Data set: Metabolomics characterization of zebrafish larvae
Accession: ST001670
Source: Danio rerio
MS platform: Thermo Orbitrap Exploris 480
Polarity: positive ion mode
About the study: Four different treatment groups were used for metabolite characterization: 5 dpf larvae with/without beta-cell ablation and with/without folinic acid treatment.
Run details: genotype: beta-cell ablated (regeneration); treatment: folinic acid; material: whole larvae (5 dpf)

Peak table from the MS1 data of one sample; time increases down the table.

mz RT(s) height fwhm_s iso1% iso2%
358.295 133 1.1e5 7 - -
538.244 133 1.0e5 5 - -
449.349 134 1.3e5 9 - -
330.264 135 7.4e5 7 22 -
387.139 135 7.1e5 7 - -
326.196 135 5.8e5 6 27 -
564.321 135 5.1e5 5 35 -
574.314 135 2.2e5 7 31 -
296.153 135 1.6e5 5 - -
209.096 135 1.5e5 4 - -
473.337 135 1.4e5 5 - -
434.313 135 1.0e5 7 - -
314.132 135 1.0e5 7 - -
329.215 135 9.5e4 7 - -
640.442 135 9.4e4 5 - -
444.296 135 8.8e4 9 - -
344.280 135 8.2e4 6 - -
407.302 135 7.1e5 7 25 -
475.339 135 5.6e5 6 27 -
751.511 135 5.5e5 5 46 -
539.277 135 4.6e5 4 33 -
342.227 135 4.6e5 7 23 -
313.237 135 4.4e5 9 - -
406.205 135 2.9e5 5 19 -
281.211 135 2.9e5 9 - -
812.544 135 2.9e5 9 43 -
398.241 135 2.8e5 5 - -
453.356 135 2.5e5 5 - -
786.528 135 2.2e5 9 48 -
358.222 135 2.2e5 7 - -
381.315 135 2.1e5 4 - -
622.406 135 1.5e5 5 - -
663.454 135 1.4e5 14 - -
323.222 135 1.4e5 8 - -
250.119 135 1.4e5 7 - -
247.156 135 1.3e5 8 - -
621.400 135 1.3e5 7 - -
452.374 135 1.3e5 4 - -
341.196 135 1.2e5 13 - -
436.146 135 1.2e5 5 - -
370.259 135 1.1e5 7 - -
532.331 135 1.1e5 3 - -
403.134 135 1.1e5 3 - -
578.372 135 1.1e5 5 - -
409.281 135 1.1e5 8 - -
458.311 135 1.1e5 5 - -
98.322 135 1.1e5 5 - -
623.504 135 1.0e5 9 - -
479.282 135 1.0e5 4 - -
319.227 135 1.0e5 11 - -
299.222 135 9.6e4 7 - -
94.066 135 9.0e4 4 - -
394.226 135 9.0e4 7 - -
85.394 135 8.5e4 3 - -
414.215 135 8.4e4 4 - -
773.494 135 8.2e4 3 - -
484.400 135 8.0e4 4 - -
864.644 135 8.0e4 16 - -
305.248 135 7.8e4 5 - -
413.305 135 7.5e4 6 - -
258.079 135 7.4e4 3 - -
249.221 135 7.2e4 5 - -
497.293 136 6.0e5 5 34 -
317.211 136 2.9e5 5 - -
283.190 136 2.6e5 7 - -
564.355 136 2.5e5 5 26 -
279.196 136 2.4e5 9 - -
237.112 136 2.1e5 6 - -
174.128 136 2.1e5 105 - -
324.184 136 1.7e5 12 - -
392.255 136 1.7e5 7 - -
265.180 136 1.5e5 9 - -
452.322 136 1.4e5 9 - -
431.068 136 1.3e5 7 - -
137.587 136 9.3e4 4 - -
571.270 136 8.8e4 5 - -
302.160 136 8.4e4 18 - -
555.297 137 6.0e5 6 33 89
372.128 137 5.1e5 9 28 -
285.206 137 4.5e5 8 17 -
297.243 137 3.6e5 7 - -
313.201 137 3.5e5 7 - -
329.153 137 3.5e5 6 25 -
390.195 137 3.1e5 5 - -
221.117 137 2.7e5 8 - -
427.353 137 2.0e5 5 - -
237.185 137 1.7e5 12 - -
193.101 137 1.6e5 6 - -
313.159 137 1.5e5 3 - -
310.201 137 1.5e5 8 - -
328.248 137 1.3e5 7 - -
294.137 137 1.3e5 9 - -
326.232 137 1.2e5 10 - -
223.112 137 1.2e5 6 - -
201.033 137 1.2e5 3 - -
283.227 137 1.0e5 11 - -
314.232 137 9.5e4 7 - -
263.201 137 8.5e4 7 - -
369.183 137 8.2e4 4 - -
247.168 137 7.6e4 14 - -
